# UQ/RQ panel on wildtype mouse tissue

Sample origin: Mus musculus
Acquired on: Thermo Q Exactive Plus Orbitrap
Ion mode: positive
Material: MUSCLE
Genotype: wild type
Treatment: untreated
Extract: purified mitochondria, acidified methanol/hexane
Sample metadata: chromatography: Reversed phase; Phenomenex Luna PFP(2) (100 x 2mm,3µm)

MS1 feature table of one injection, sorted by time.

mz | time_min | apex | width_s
950.759 | 4.54 | 5.5e4 | 6
951.744 | 4.54 | 5.2e4 | 2
750.528 | 4.54 | 5.1e4 | 6
913.729 | 4.54 | 5.1e4 | 5
736.649 | 4.54 | 5.1e4 | 6
956.735 | 4.54 | 5.0e4 | 6
606.558 | 4.54 | 4.9e4 | 8
855.707 | 4.54 | 4.7e4 | 4
671.563 | 4.54 | 4.5e4 | 8
926.740 | 4.54 | 4.3e4 | 6
753.660 | 4.54 | 4.2e4 | 7
925.746 | 4.54 | 4.1e4 | 6
679.594 | 4.54 | 4.0e4 | 7
985.741 | 4.54 | 4.0e4 | 4
879.748 | 4.54 | 3.4e4 | 7
677.594 | 4.54 | 3.0e4 | 7
998.773 | 4.54 | 3.0e4 | 4
989.730 | 4.54 | 3.0e4 | 6
995.718 | 4.54 | 2.9e4 | 5
619.344 | 4.54 | 2.9e4 | 2
647.577 | 4.54 | 2.6e4 | 4
777.672 | 4.54 | 2.1e4 | 4
620.353 | 4.54 | 2.0e4 | 2
630.621 | 4.54 | 1.9e4 | 8
776.556 | 4.55 | 5.2e4 | 6
990.735 | 4.55 | 4.9e4 | 6
763.529 | 4.55 | 4.8e4 | 5
809.689 | 4.55 | 4.4e4 | 6
625.584 | 4.55 | 3.9e4 | 7
765.666 | 4.55 | 3.1e4 | 4
649.575 | 4.55 | 2.8e4 | 7
749.650 | 4.55 | 1.8e4 | 4
727.435 | 4.55 | 1.7e4 | 4
746.422 | 4.55 | 1.5e4 | 2
978.784 | 4.56 | 5.3e4 | 7
953.773 | 4.56 | 4.8e4 | 6
648.582 | 4.56 | 4.3e4 | 4
620.570 | 4.57 | 2.9e4 | 6
637.388 | 4.57 | 1.4e4 | 6
600.464 | 4.58 | 5.1e4 | 10
